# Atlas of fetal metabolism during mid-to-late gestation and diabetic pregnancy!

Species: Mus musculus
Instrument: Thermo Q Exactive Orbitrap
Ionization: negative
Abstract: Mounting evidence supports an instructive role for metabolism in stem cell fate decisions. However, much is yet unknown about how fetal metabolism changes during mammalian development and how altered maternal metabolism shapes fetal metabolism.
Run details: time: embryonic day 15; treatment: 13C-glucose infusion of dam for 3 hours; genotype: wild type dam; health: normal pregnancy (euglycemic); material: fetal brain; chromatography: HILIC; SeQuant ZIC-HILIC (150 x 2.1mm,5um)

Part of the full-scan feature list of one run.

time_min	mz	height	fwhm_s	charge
1.45	732.481	5.9e4	14	-
1.45	637.305	5.7e4	21	-
1.45	854.589	5.1e4	33	-
1.45	890.554	5.0e4	36	-
1.50	788.512	2.1e5	32	1
1.50	485.253	2.0e5	11	-
1.50	484.999	2.0e5	23	1
1.50	894.584	1.9e5	32	1
1.50	722.512	1.8e5	30	1
1.50	255.344	1.5e5	27	-
1.50	485.573	1.2e5	23	-
1.50	182.990	1.2e5	85	-
1.50	90.952	1.0e5	27	-
1.50	359.144	1.0e5	20	-
1.50	485.555	8.6e4	29	-
1.50	87.837	7.0e4	20	-
1.50	555.271	6.9e4	24	-
1.50	93.619	6.9e4	14	-
1.50	804.575	6.7e4	33	-
1.50	91.287	6.1e4	14	-
1.50	760.487	6.0e4	26	-
1.50	335.152	5.3e4	8	-
1.50	688.491	4.7e4	26	-
1.50	184.988	4.5e4	72	-
1.50	96.285	3.5e4	14	-
1.50	183.010	3.3e4	18	-
1.50	367.357	3.2e4	11	-
1.50	390.267	2.8e4	20	-
1.54	280.216	2.0e5	21	-
1.54	368.262	1.8e5	24	1
1.54	321.173	1.7e5	24	-
1.54	485.172	1.7e5	21	-
1.54	431.137	1.6e5	35	-
1.54	280.391	1.5e5	18	-
1.54	400.306	1.5e5	30	1
1.54	91.176	1.3e5	35	-
1.54	305.248	1.3e5	20	-
1.54	267.092	1.2e5	18	-
1.54	88.173	1.1e5	33	-
1.54	421.225	1.0e5	26	-
1.54	326.269	9.9e4	27	-
1.54	182.987	9.0e4	32	-
1.54	838.523	8.1e4	27	1
1.54	88.060	7.4e4	29	-
1.54	70.816	7.0e4	27	-
1.54	671.459	6.7e4	20	-
1.54	778.559	6.0e4	39	-
1.54	239.201	5.8e4	15	-
1.54	373.169	5.8e4	15	-
1.54	483.274	5.7e4	24	-
1.54	547.148	5.7e4	14	-
1.54	309.173	5.6e4	11	-
1.54	84.946	5.6e4	20	-
1.54	341.269	5.3e4	18	-
1.54	806.554	5.3e4	29	-
1.54	323.168	5.0e4	18	-
1.54	485.431	5.0e4	17	-
1.54	240.058	4.4e4	18	-
1.54	343.157	4.4e4	12	-
1.54	372.275	4.3e4	24	-
1.54	94.067	3.5e4	14	-
1.59	299.259	1.8e5	24	-
1.59	283.208	1.6e5	18	-
1.59	308.295	1.6e5	27	-
1.59	303.144	1.5e5	18	-
1.59	342.247	1.3e5	27	-
1.59	298.238	1.2e5	21	-
1.59	283.216	1.2e5	21	-
1.59	313.078	9.3e4	23	-
1.59	295.123	8.8e4	20	-
1.59	329.248	7.8e4	24	-
1.59	358.241	7.6e4	29	-
1.59	356.280	6.9e4	30	-
1.59	776.546	6.8e4	36	-
1.59	283.228	6.7e4	18	-
1.59	311.222	6.3e4	15	-
1.59	798.559	6.2e4	30	-
1.59	511.148	6.2e4	21	-
1.59	341.178	5.8e4	27	-
1.59	313.238	5.8e4	15	-
1.59	283.295	4.8e4	24	-
1.59	85.171	4.8e4	29	-
1.59	91.174	4.7e4	12	-
1.59	225.185	4.4e4	18	-
1.59	184.893	4.3e4	58	-
1.59	93.730	4.2e4	27	-
1.59	509.287	4.1e4	24	-
1.59	295.227	4.0e4	12	-
1.59	90.951	3.9e4	17	-
1.59	873.598	3.8e4	18	-
1.59	403.306	3.7e4	24	-
1.59	742.538	3.6e4	45	-
1.64	292.228	2.3e5	24	-
1.64	255.337	2.1e5	27	-
1.64	227.290	2.0e5	18	-
1.64	265.108	1.8e5	21	-
1.64	271.227	1.8e5	18	-
1.64	248.079	1.7e5	18	2
1.64	269.139	1.6e5	21	-
1.64	385.165	1.5e5	18	1
1.64	283.134	1.4e5	15	-
1.64	226.217	1.4e5	21	-
1.64	296.259	1.3e5	24	-
1.64	283.387	1.3e5	27	-
1.64	336.327	9.9e4	27	-
1.64	244.137	9.6e4	15	-
1.64	373.259	8.5e4	24	-
1.64	371.280	8.1e4	18	-
1.64	283.191	7.5e4	15	-
1.64	294.243	7.3e4	21	-
1.64	197.154	6.7e4	21	-
1.64	70.066	6.7e4	24	-
1.64	91.287	6.6e4	24	-
1.64	433.153	6.5e4	27	-
1.64	750.540	6.5e4	29	-
1.64	799.560	6.4e4	33	-
1.64	223.027	6.2e4	20	-
1.64	241.180	6.2e4	15	-
1.64	778.523	6.1e4	29	-
1.64	270.207	6.0e4	24	-
1.64	285.222	6.0e4	21	-
1.64	99.080	5.6e4	12	-
1.64	806.589	5.3e4	39	-
1.64	84.947	5.1e4	29	-
1.64	310.311	4.9e4	27	-
1.64	716.521	4.8e4	42	-
1.64	401.326	4.6e4	15	-
1.64	88.171	4.4e4	20	-
1.64	243.196	3.8e4	12	-
1.64	249.149	3.7e4	45	-
1.64	373.295	3.0e4	18	-
1.70	280.277	1.8e5	24	-
1.70	280.209	1.6e5	21	-
1.70	280.136	1.4e5	18	-
1.70	253.144	1.3e5	18	-
1.70	848.596	1.3e5	42	1
1.70	211.133	1.2e5	15	-
1.70	524.298	1.2e5	24	-
1.70	250.075	1.0e5	15	-
1.70	401.160	1.0e5	18	-
1.70	293.176	9.4e4	30	-
1.70	619.287	8.8e4	21	-
1.70	464.314	8.0e4	18	-
1.70	412.188	6.9e4	27	-
1.70	801.573	6.3e4	21	-
1.70	198.185	6.2e4	15	-
1.70	213.149	6.1e4	18	-
1.70	169.122	5.6e4	24	-
1.70	308.222	5.3e4	18	-
1.70	340.249	5.1e4	18	-
1.70	763.559	4.8e4	36	-
1.70	522.282	4.7e4	18	-
1.70	628.324	4.3e4	18	-
1.70	463.165	4.2e4	18	-
1.70	239.129	4.2e4	31	-
1.70	257.212	3.8e4	12	-
1.70	571.287	3.6e4	18	-
1.70	276.233	3.5e4	18	-
1.74	312.254	2.3e5	21	-
1.74	478.292	2.0e5	24	1
1.74	310.238	1.3e5	24	-
1.74	599.319	1.3e5	24	-
1.74	604.324	8.9e4	24	-
1.74	462.298	7.9e4	24	-
1.74	199.133	6.7e4	21	-
1.74	244.118	5.4e4	28	-
1.74	450.262	4.5e4	12	-
1.74	215.164	4.3e4	12	-
1.74	460.327	3.8e4	15	-
1.79	436.282	1.9e5	21	-
1.79	343.190	1.4e5	18	-
1.79	409.235	1.4e5	21	-
1.79	155.106	1.2e5	18	-
1.79	580.324	1.1e5	18	-
1.79	270.116	8.4e4	12	-
1.79	720.895	7.5e4	24	2
1.79	201.148	5.0e4	15	-
1.79	435.250	4.2e4	15	-
1.85	467.159	1.8e5	12	-
1.85	554.308	1.6e5	21	1
1.85	171.101	1.5e5	18	-
1.85	528.292	1.4e5	18	-
1.85	143.070	1.3e5	21	-
1.85	242.175	1.2e5	15	-
1.85	170.117	8.7e4	39	-
1.85	185.117	7.5e4	27	-
1.85	361.201	6.3e4	15	-
1.85	200.092	5.3e4	18	-
1.85	99.044	4.5e4	18	-
1.85	544.305	3.3e4	12	-
1.85	341.280	3.3e4	18	-
1.89	246.080	1.9e5	18	-
1.89	227.176	1.5e5	12	-
1.89	156.026	9.7e4	12	-
1.89	415.139	7.9e4	12	-
1.89	345.206	7.9e4	18	-
1.89	257.139	6.8e4	15	-
1.89	465.143	6.3e4	12	-
1.89	145.122	6.2e4	15	-
1.89	253.071	4.4e4	15	-
